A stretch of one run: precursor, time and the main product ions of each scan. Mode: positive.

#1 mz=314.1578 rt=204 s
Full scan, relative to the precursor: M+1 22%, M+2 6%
- 137.051 | 100

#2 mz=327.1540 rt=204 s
- 42.035 | 7
- 59.062 | 100
- 98.986 | 3
- 137.049 | 11

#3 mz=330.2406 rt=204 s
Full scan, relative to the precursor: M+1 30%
- 44.051 | 5
- 59.062 | 88
- 60.082 | 19
- 67.059 | 5
- 81.073 | 5
- 85.030 | 100
- 93.066 | 5
- 98.987 | 14
- 107.087 | 5
- 109.105 | 14
- 117.970 | 5
- 120.995 | 5
- 127.110 | 9
- 129.151 | 5
- 133.101 | 9
- 137.052 | 40
- 145.055 | 9
- 151.117 | 9

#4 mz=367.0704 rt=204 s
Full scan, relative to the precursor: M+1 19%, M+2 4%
- 59.063 | 3
- 81.046 | 5
- 85.030 | 3
- 93.040 | 3
- 98.976 | 27
- 99.095 | 13
- 111.038 | 3
- 127.094 | 3
- 137.051 | 21
- 166.057 | 3
- 175.000 | 34
- 176.147 | 8
- 190.092 | 5
- 193.013 | 3
- 214.178 | 3
- 235.022 | 100
- 244.166 | 8
- 253.027 | 5

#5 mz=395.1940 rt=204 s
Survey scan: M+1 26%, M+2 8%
- 85.077 | 16
- 110.073 | 7
- 127.102 | 100
- 159.031 | 3

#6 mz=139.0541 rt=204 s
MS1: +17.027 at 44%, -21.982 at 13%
- 43.941 | 8
- 54.036 | 8
- 55.044 | 8
- 56.037 | 10
- 56.964 | 100
- 57.936 | 8
- 58.916 | 8
- 62.994 | 8
- 66.037 | 20
- 67.031 | 8
- 67.936 | 8
- 68.093 | 8
- 69.047 | 10
- 70.035 | 10
- 93.051 | 10
- 95.060 | 10
- 111.037 | 10
- 112.033 | 10

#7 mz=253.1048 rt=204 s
- 79.060 | 50
- 81.073 | 50
- 95.086 | 100
- 98.979 | 50
- 102.061 | 100
- 123.086 | 50
- 124.109 | 50
- 136.057 | 50
- 140.045 | 50
- 167.123 | 43
- 167.834 | 43
- 168.955 | 43
- 170.870 | 43
- 171.063 | 43
- 172.193 | 43
- 173.140 | 43
- 193.119 | 50
- 207.196 | 50

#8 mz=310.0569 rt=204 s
- 40.964 | 100
- 46.067 | 67
- 51.036 | 33
- 57.072 | 33
- 98.979 | 67
- 101.061 | 67
- 107.084 | 33
- 120.024 | 33
- 127.080 | 33
- 128.053 | 33
- 135.051 | 33
- 137.870 | 33
- 149.024 | 33
- 180.078 | 67
- 198.088 | 67
- 201.052 | 67
- 227.996 | 67
- 254.153 | 67

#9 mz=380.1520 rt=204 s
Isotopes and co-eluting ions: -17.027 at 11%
- 70.047 | 9
- 98.981 | 9
- 102.069 | 9
- 111.072 | 9
- 112.067 | 93
- 137.049 | 100
- 138.048 | 9
- 163.924 | 9
- 180.985 | 28
- 235.209 | 19
- 236.941 | 9
- 250.886 | 9
- 256.163 | 9
- 256.968 | 96
- 274.976 | 9
- 278.985 | 9
- 285.048 | 9
- 290.977 | 9

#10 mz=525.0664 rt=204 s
- 77.994 | 11
- 112.065 | 11
- 227.114 | 11
- 256.980 | 33
- 257.115 | 11
- 268.969 | 11
- 276.905 | 11
- 286.055 | 11
- 291.234 | 11
- 303.371 | 11
- 311.957 | 11
- 314.180 | 11
- 329.005 | 22
- 332.992 | 100
- 333.998 | 11
- 344.987 | 22
- 405.021 | 22
- 465.044 | 33

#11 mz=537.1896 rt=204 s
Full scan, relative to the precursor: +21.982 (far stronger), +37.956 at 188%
- 137.049 | 100
- 269.096 | 5
- 282.066 | 4
- 341.031 | 3

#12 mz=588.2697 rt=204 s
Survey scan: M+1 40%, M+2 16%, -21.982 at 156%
- 40.026 | 5
- 59.064 | 5
- 137.049 | 28
- 171.096 | 5
- 269.096 | 5
- 281.062 | 5
- 313.933 | 5
- 320.104 | 5
- 341.314 | 5
- 415.001 | 5
- 444.163 | 5
- 465.041 | 5
- 468.004 | 5
- 488.229 | 5
- 489.195 | 30
- 498.031 | 5
- 528.059 | 5
- 588.277 | 100

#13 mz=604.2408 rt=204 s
- 112.902 | 35
- 133.090 | 18
- 159.036 | 18
- 193.233 | 18
- 196.001 | 18
- 201.032 | 18
- 250.993 | 18
- 263.158 | 18
- 272.224 | 35
- 291.073 | 18
- 292.915 | 18
- 299.190 | 18
- 335.093 | 18
- 336.102 | 18
- 344.186 | 18
- 357.149 | 35
- 588.270 | 71
- 604.244 | 100

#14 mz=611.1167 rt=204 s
- 154.034 | 20
- 177.113 | 20
- 210.968 | 20
- 217.797 | 20
- 221.105 | 20
- 229.126 | 40
- 276.152 | 60
- 282.083 | 40
- 311.041 | 60
- 338.164 | 60
- 347.015 | 40
- 355.083 | 100
- 356.085 | 100
- 357.973 | 40
- 393.221 | 40
- 443.100 | 80
- 479.074 | 40
- 604.244 | 40

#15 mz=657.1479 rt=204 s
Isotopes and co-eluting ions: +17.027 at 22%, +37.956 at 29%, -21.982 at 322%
- 100.989 | 33
- 159.031 | 33
- 214.053 | 33
- 221.097 | 33
- 286.735 | 33
- 291.085 | 33
- 301.946 | 33
- 307.037 | 33
- 328.881 | 33
- 331.749 | 33
- 333.030 | 33
- 339.913 | 33
- 355.070 | 33
- 355.173 | 33
- 364.896 | 33
- 389.074 | 33
- 465.074 | 100
- 597.131 | 67

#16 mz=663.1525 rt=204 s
- 159.034 | 67
- 163.088 | 33
- 203.096 | 33
- 235.973 | 33
- 291.088 | 67
- 315.679 | 33
- 351.757 | 33
- 361.208 | 33
- 365.333 | 33
- 389.044 | 33
- 395.063 | 67
- 408.241 | 33
- 495.306 | 33
- 523.676 | 67
- 525.044 | 33
- 540.004 | 33
- 593.856 | 67
- 607.427 | 100

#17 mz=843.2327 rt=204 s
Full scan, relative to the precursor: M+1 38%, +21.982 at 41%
- 63.975 | 18
- 89.047 | 18
- 110.911 | 18
- 222.214 | 18
- 291.068 | 18
- 324.749 | 18
- 443.106 | 18
- 453.335 | 18
- 480.001 | 18
- 502.199 | 18
- 548.828 | 18
- 551.359 | 18
- 553.123 | 18
- 575.122 | 18
- 663.509 | 36
- 699.515 | 36
- 711.186 | 36
- 843.232 | 100

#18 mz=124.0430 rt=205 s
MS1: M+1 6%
- 42.036 | 9
- 53.040 | 11
- 78.037 | 100
- 79.044 | 6
- 80.051 | 95
- 83.000 | 3
- 106.030 | 3
- 124.047 | 33

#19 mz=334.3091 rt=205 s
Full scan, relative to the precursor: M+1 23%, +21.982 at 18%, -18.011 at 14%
- 42.064 | 9
- 52.019 | 9
- 53.044 | 9
- 56.915 | 9
- 67.038 | 9
- 78.037 | 100
- 79.049 | 9
- 80.053 | 79
- 92.117 | 9
- 96.048 | 9
- 98.976 | 9
- 106.028 | 9
- 111.006 | 9
- 122.025 | 17
- 124.041 | 75
- 159.029 | 17
- 232.932 | 17
- 280.280 | 17

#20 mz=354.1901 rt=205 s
- 59.060 | 75
- 60.066 | 25
- 74.092 | 25
- 84.911 | 25
- 85.078 | 25
- 86.100 | 100
- 137.043 | 50
- 209.210 | 25
- 225.085 | 25
- 232.932 | 25
- 251.784 | 25
- 252.018 | 25
- 264.041 | 25
- 271.950 | 25
- 275.137 | 50
- 280.174 | 25
- 281.137 | 50
- 285.905 | 50

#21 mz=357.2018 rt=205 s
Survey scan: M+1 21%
- 72.083 | 100
- 89.111 | 72
- 137.049 | 18
- 155.126 | 3
- 256.977 | 6
- 257.976 | 5
- 296.130 | 3

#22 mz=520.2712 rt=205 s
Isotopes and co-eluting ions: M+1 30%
- 63.009 | 4
- 67.932 | 4
- 72.084 | 9
- 89.106 | 4
- 132.072 | 4
- 137.048 | 4
- 189.127 | 4
- 205.809 | 4
- 218.085 | 4
- 225.186 | 4
- 239.149 | 4
- 244.070 | 4
- 252.183 | 100
- 329.128 | 4
- 329.304 | 4
- 331.002 | 4
- 332.402 | 4
- 348.795 | 4

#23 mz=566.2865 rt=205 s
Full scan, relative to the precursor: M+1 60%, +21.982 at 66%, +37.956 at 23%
- 101.076 | 25
- 110.084 | 25
- 120.084 | 100
- 139.047 | 25
- 165.110 | 25
- 168.813 | 25
- 228.151 | 25
- 229.128 | 50
- 246.156 | 75
- 252.188 | 25
- 259.118 | 25
- 276.140 | 75
- 321.133 | 75
- 332.999 | 50
- 376.209 | 50
- 393.232 | 50
- 465.047 | 50
- 563.530 | 50

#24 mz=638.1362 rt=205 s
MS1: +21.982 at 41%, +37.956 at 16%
- 129.119 | 33
- 171.905 | 33
- 205.853 | 33
- 211.194 | 33
- 228.233 | 33
- 237.998 | 100
- 247.990 | 33
- 276.157 | 33
- 294.845 | 33
- 298.032 | 33
- 311.044 | 67
- 338.166 | 67
- 370.087 | 67
- 374.045 | 100
- 401.055 | 67
- 440.082 | 67
- 506.086 | 100
- 552.924 | 67

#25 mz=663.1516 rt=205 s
- 57.917 | 16
- 58.057 | 16
- 105.096 | 32
- 146.882 | 16
- 159.043 | 16
- 193.958 | 16
- 200.119 | 16
- 202.022 | 16
- 238.072 | 16
- 248.831 | 16
- 290.273 | 16
- 291.088 | 100
- 295.707 | 16
- 302.231 | 16
- 307.049 | 16
- 395.060 | 64
- 551.346 | 48
- 607.399 | 92

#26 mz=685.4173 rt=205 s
- 183.154 | 21
- 194.908 | 11
- 197.987 | 11
- 204.189 | 11
- 209.039 | 11
- 220.890 | 11
- 222.086 | 21
- 227.856 | 11
- 258.024 | 21
- 341.038 | 21
- 355.094 | 21
- 356.085 | 32
- 429.099 | 42
- 430.118 | 42
- 485.299 | 21
- 595.001 | 21
- 623.840 | 21
- 685.418 | 100

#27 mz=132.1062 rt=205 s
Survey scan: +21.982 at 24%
- 40.970 | 43
- 41.959 | 43
- 43.033 | 43
- 44.052 | 100
- 45.984 | 43
- 46.951 | 43
- 48.076 | 43
- 52.992 | 43
- 55.057 | 43
- 58.997 | 43
- 61.040 | 43
- 62.013 | 43
- 62.932 | 100
- 68.073 | 43
- 70.033 | 43
- 76.968 | 43
- 81.902 | 43
- 106.114 | 50

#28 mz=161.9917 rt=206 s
- 43.020 | 31
- 56.985 | 16
- 60.953 | 16
- 64.883 | 16
- 80.034 | 16
- 85.032 | 16
- 86.044 | 16
- 90.036 | 16
- 100.045 | 16
- 102.093 | 16
- 103.045 | 16
- 107.064 | 47
- 117.044 | 16
- 118.045 | 16
- 122.048 | 16
- 124.898 | 16
- 133.095 | 16
- 134.075 | 100

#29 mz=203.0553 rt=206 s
- 41.034 | 33
- 58.997 | 67
- 70.066 | 67
- 81.047 | 33
- 81.959 | 33
- 82.999 | 100
- 84.998 | 33
- 86.992 | 67
- 88.023 | 33
- 91.057 | 67
- 93.989 | 33
- 100.029 | 100
- 100.967 | 33
- 101.954 | 33
- 102.956 | 33
- 111.010 | 33
- 116.021 | 67
- 180.990 | 67

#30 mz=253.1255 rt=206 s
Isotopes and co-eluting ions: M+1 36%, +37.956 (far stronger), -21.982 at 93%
- 81.067 | 50
- 82.049 | 50
- 86.967 | 50
- 95.082 | 50
- 98.976 | 100
- 118.033 | 50
- 123.055 | 50
- 153.102 | 43
- 156.124 | 43
- 157.985 | 43
- 160.810 | 43
- 162.105 | 43
- 163.886 | 43
- 164.127 | 43
- 171.011 | 43
- 174.051 | 43
- 207.087 | 50
- 225.018 | 50

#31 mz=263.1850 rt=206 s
- 58.992 | 20
- 64.067 | 20
- 70.100 | 20
- 87.031 | 20
- 95.950 | 20
- 101.004 | 20
- 104.993 | 100
- 114.114 | 20
- 146.923 | 20
- 149.088 | 20
- 173.087 | 20
- 192.058 | 20
- 199.094 | 20
- 210.780 | 20
- 219.116 | 40
- 220.157 | 20
- 222.023 | 20
- 232.086 | 60

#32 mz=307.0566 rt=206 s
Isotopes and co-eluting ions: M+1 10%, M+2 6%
- 104.996 | 15
- 110.977 | 7
- 136.066 | 15
- 143.024 | 7
- 159.010 | 7
- 175.006 | 100
- 193.016 | 6
- 195.130 | 6
- 197.013 | 7
- 200.232 | 6
- 200.841 | 6
- 225.015 | 29
- 228.159 | 7
- 243.031 | 7
- 263.117 | 7
- 264.761 | 7
- 287.319 | 7
- 304.925 | 7

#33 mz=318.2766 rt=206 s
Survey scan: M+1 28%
- 65.046 | 12
- 88.077 | 12
- 98.978 | 37
- 120.084 | 12
- 121.050 | 12
- 143.922 | 12
- 147.080 | 12
- 170.046 | 12
- 172.944 | 24
- 175.007 | 24
- 190.919 | 12
- 214.957 | 12
- 235.093 | 12
- 256.971 | 37
- 257.972 | 12
- 293.712 | 12
- 300.263 | 37
- 318.276 | 100

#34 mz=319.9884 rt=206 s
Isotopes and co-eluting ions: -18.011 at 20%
- 83.898 | 50
- 86.094 | 50
- 97.040 | 50
- 98.978 | 100
- 153.179 | 50
- 154.937 | 50
- 176.102 | 50
- 200.037 | 50
- 209.983 | 50
- 217.055 | 50
- 218.945 | 43
- 220.093 | 43
- 222.782 | 43
- 224.228 | 43
- 262.925 | 50
- 269.156 | 50
- 272.962 | 50
- 318.248 | 50

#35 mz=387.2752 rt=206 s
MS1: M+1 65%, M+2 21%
- 46.067 | 50
- 72.082 | 100
- 86.098 | 50
- 99.043 | 50
- 115.127 | 50
- 136.061 | 100
- 137.049 | 100
- 171.154 | 50
- 189.127 | 50
- 206.089 | 43
- 206.250 | 43
- 208.126 | 43
- 209.063 | 43
- 239.127 | 50
- 260.851 | 50
- 279.067 | 50
- 312.901 | 50
- 319.975 | 50

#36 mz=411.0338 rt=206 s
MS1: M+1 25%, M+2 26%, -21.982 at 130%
- 83.062 | 25
- 86.098 | 25
- 159.027 | 25
- 214.959 | 25
- 219.054 | 50
- 232.924 | 25
- 238.007 | 100
- 256.975 | 50
- 260.996 | 25
- 268.331 | 25
- 276.063 | 21
- 276.276 | 21
- 278.987 | 21
- 280.857 | 21
- 282.243 | 21
- 283.096 | 21
- 293.055 | 25
- 297.040 | 25

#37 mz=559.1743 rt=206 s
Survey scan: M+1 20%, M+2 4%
- 159.031 | 44
- 291.080 | 100

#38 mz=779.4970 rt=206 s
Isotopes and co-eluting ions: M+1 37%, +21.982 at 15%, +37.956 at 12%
- 88.007 | 3
- 159.031 | 26
- 204.918 | 3
- 290.237 | 3
- 291.083 | 100
- 486.498 | 3
- 486.653 | 3
- 488.015 | 3
- 492.598 | 3
- 495.116 | 3
- 529.445 | 3
- 609.375 | 3
- 637.959 | 3
- 641.008 | 3
- 701.524 | 9
- 735.508 | 6
- 751.834 | 3
- 779.506 | 15

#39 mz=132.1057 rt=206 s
- 41.040 | 86
- 44.052 | 86
- 48.973 | 86
- 56.011 | 86
- 57.044 | 100
- 58.935 | 86
- 59.998 | 86
- 62.930 | 100
- 70.031 | 86
- 73.040 | 86
- 74.063 | 86
- 82.082 | 86
- 82.872 | 86
- 87.056 | 86
- 90.056 | 86
- 95.021 | 86
- 98.881 | 86
- 99.920 | 86

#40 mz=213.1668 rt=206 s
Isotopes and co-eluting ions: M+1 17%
- 40.913 | 43
- 42.018 | 43
- 42.996 | 43
- 45.051 | 43
- 47.067 | 43
- 56.030 | 50
- 56.941 | 43
- 57.071 | 50
- 57.931 | 43
- 59.990 | 43
- 61.973 | 43
- 62.949 | 43
- 73.033 | 50
- 96.085 | 50
- 113.111 | 100
- 172.985 | 50
- 178.072 | 50
- 197.102 | 50

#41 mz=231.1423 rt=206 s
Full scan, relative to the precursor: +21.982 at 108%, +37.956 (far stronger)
- 70.951 | 12
- 72.025 | 14
- 72.915 | 12
- 73.067 | 12
- 74.930 | 12
- 84.047 | 12
- 84.876 | 12
- 86.096 | 100
- 88.044 | 12
- 90.108 | 12
- 91.955 | 12
- 98.978 | 14
- 101.058 | 14
- 132.106 | 28
- 137.173 | 12
- 142.909 | 12
- 154.934 | 14
- 196.966 | 14

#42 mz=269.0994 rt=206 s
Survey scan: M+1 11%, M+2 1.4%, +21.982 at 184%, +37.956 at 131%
- 137.049 | 100

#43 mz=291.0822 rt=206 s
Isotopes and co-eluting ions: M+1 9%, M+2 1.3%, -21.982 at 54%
- 137.051 | 23
- 159.033 | 100

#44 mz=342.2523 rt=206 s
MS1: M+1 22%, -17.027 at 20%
- 46.030 | 4
- 56.051 | 4
- 57.070 | 4
- 59.057 | 4
- 70.069 | 13
- 73.079 | 13
- 74.101 | 18
- 86.094 | 4
- 87.048 | 4
- 98.975 | 24
- 119.075 | 4
- 123.080 | 4
- 137.051 | 18
- 154.935 | 4
- 159.033 | 100
- 214.961 | 9
- 240.995 | 69
- 259.007 | 9

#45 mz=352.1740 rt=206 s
- 73.063 | 20
- 84.086 | 100
- 85.086 | 20
- 87.046 | 20
- 122.068 | 20
- 137.041 | 40
- 137.954 | 20
- 164.090 | 20
- 196.111 | 20
- 219.037 | 20
- 219.757 | 17
- 220.034 | 20
- 240.984 | 20
- 269.728 | 20
- 274.075 | 20
- 282.168 | 20
- 315.911 | 20
- 334.201 | 20

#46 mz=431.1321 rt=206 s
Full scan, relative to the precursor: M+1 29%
- 59.063 | 80
- 71.084 | 20
- 84.078 | 20
- 98.976 | 20
- 136.071 | 100
- 137.049 | 60
- 163.074 | 20
- 173.131 | 40
- 174.998 | 20
- 178.965 | 20
- 214.957 | 20
- 225.870 | 20
- 256.998 | 20
- 266.988 | 20
- 308.121 | 40
- 313.040 | 20
- 343.047 | 20
- 370.974 | 20

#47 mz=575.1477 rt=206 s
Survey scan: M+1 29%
- 86.074 | 3
- 175.013 | 5
- 178.199 | 3
- 230.989 | 3
- 270.122 | 3
- 307.056 | 100
- 308.025 | 5
- 327.981 | 3
- 364.147 | 2
- 364.257 | 2
- 369.163 | 2
- 370.923 | 2
- 419.413 | 3
- 453.796 | 3
- 470.933 | 8
- 486.987 | 3
- 493.525 | 3
- 498.047 | 3

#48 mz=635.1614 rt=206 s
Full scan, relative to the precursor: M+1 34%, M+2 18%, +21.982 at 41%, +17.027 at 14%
- 46.968 | 33
- 95.909 | 33
- 210.195 | 33
- 235.018 | 67
- 291.085 | 33
- 300.879 | 33
- 307.051 | 100
- 311.049 | 33
- 356.172 | 33
- 367.073 | 100
- 376.983 | 67
- 394.376 | 33
- 400.897 | 33
- 470.921 | 33
- 478.942 | 33
- 514.866 | 33
- 575.028 | 33
- 575.530 | 33

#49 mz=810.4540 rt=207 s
- 41.010 | 17
- 65.076 | 17
- 127.137 | 17
- 142.989 | 17
- 180.886 | 17
- 235.932 | 17
- 302.703 | 17
- 322.270 | 17
- 367.052 | 17
- 406.927 | 17
- 419.413 | 17
- 425.488 | 17
- 513.419 | 17
- 528.256 | 17
- 625.234 | 17
- 625.547 | 17
- 713.144 | 17
- 810.448 | 100

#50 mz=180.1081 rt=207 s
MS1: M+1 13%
- 45.033 | 16
- 56.966 | 17
- 57.070 | 2
- 58.994 | 2
- 76.023 | 2
- 80.055 | 2
- 84.082 | 2
- 89.062 | 2
- 93.058 | 20
- 94.068 | 6
- 106.067 | 3
- 108.083 | 100
- 120.084 | 5
- 134.101 | 8
- 135.110 | 5
- 137.112 | 3
- 164.073 | 9
- 165.081 | 6

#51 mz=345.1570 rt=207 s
- 91.056 | 17
- 98.983 | 23
- 104.993 | 64
- 121.109 | 11
- 130.935 | 23
- 136.080 | 100
- 137.049 | 11
- 143.051 | 11
- 180.108 | 11
- 180.979 | 11
- 183.008 | 11
- 198.969 | 11
- 210.081 | 11
- 218.958 | 17
- 243.991 | 11
- 262.993 | 11
- 293.996 | 11
- 328.091 | 23

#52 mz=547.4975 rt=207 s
- 81.072 | 26
- 83.089 | 26
- 145.842 | 13
- 152.064 | 13
- 153.140 | 13
- 157.909 | 13
- 161.031 | 26
- 164.919 | 13
- 165.976 | 13
- 237.227 | 26
- 305.148 | 26
- 364.681 | 26
- 368.210 | 26
- 386.047 | 26
- 415.221 | 26
- 421.944 | 26
- 443.973 | 26
- 547.495 | 100

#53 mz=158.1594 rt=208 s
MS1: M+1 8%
- 41.042 | 16
- 44.055 | 14
- 54.895 | 14
- 56.051 | 16
- 57.070 | 33
- 57.932 | 16
- 58.067 | 49
- 64.031 | 14
- 65.043 | 14
- 68.060 | 14
- 69.075 | 14
- 70.067 | 16
- 71.056 | 14
- 72.081 | 33
- 84.083 | 16
- 85.074 | 16
- 95.091 | 16
- 98.978 | 100

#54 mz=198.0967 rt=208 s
- 54.985 | 7
- 71.952 | 3
- 74.934 | 10
- 98.978 | 100
- 153.066 | 5

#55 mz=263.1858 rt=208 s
- 54.989 | 14
- 56.957 | 14
- 74.930 | 14
- 82.980 | 14
- 98.978 | 100
- 101.014 | 29
- 104.995 | 72
- 112.067 | 14
- 115.023 | 29
- 118.069 | 14
- 142.033 | 14
- 147.076 | 14
- 152.066 | 14
- 173.083 | 14
- 199.102 | 14
- 201.084 | 14
- 232.084 | 43
- 245.176 | 29

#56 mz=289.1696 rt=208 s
- 59.061 | 6
- 82.027 | 6
- 84.046 | 12
- 86.096 | 6
- 98.979 | 12
- 109.030 | 6
- 110.070 | 6
- 136.064 | 100
- 144.048 | 6
- 146.923 | 6
- 165.085 | 6
- 176.065 | 6
- 209.183 | 6
- 228.913 | 12
- 243.158 | 6
- 244.156 | 12
- 256.973 | 6
- 270.927 | 12

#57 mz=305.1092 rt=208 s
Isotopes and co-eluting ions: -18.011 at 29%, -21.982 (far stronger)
- 46.064 | 50
- 67.030 | 50
- 98.978 | 100
- 140.936 | 50
- 148.111 | 50
- 157.041 | 50
- 178.903 | 50
- 196.944 | 50
- 209.840 | 43
- 210.001 | 43
- 210.140 | 43
- 211.946 | 43
- 212.997 | 43
- 214.041 | 50
- 257.074 | 50
- 259.801 | 50
- 287.078 | 50
- 300.299 | 50

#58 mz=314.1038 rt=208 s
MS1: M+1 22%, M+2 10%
- 97.031 | 3
- 136.062 | 7
- 137.049 | 100

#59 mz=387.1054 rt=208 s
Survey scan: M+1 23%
- 59.060 | 9
- 72.081 | 9
- 119.039 | 9
- 136.067 | 37
- 137.046 | 100
- 165.005 | 9
- 171.149 | 9
- 174.961 | 9
- 175.082 | 9
- 189.123 | 9
- 190.067 | 9
- 217.088 | 9
- 258.012 | 9
- 258.966 | 9
- 260.960 | 9
- 267.206 | 9
- 279.217 | 9
- 329.046 | 19

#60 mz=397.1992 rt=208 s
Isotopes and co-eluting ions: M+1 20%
- 59.061 | 3
- 60.057 | 3
- 84.083 | 14
- 99.956 | 3
- 100.078 | 5
- 111.093 | 3
- 114.090 | 3
- 127.100 | 5
- 128.102 | 5
- 129.108 | 50
- 137.051 | 100
- 139.117 | 3
- 169.978 | 3
- 180.996 | 3
- 245.217 | 3
- 256.975 | 5
- 295.994 | 5
- 338.986 | 8

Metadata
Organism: Homo sapiens
MS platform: ABI Sciex 6600 TripleTOF
Material: breast cancer cells
Strain: MCF-7
Genotype: YEATS5 knockdown
Run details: chromatography: Reversed phase; ACQUITY UPLC BEH Amide (100 x 2.1mm,1.7um); sample source: MCF-7 cell
Data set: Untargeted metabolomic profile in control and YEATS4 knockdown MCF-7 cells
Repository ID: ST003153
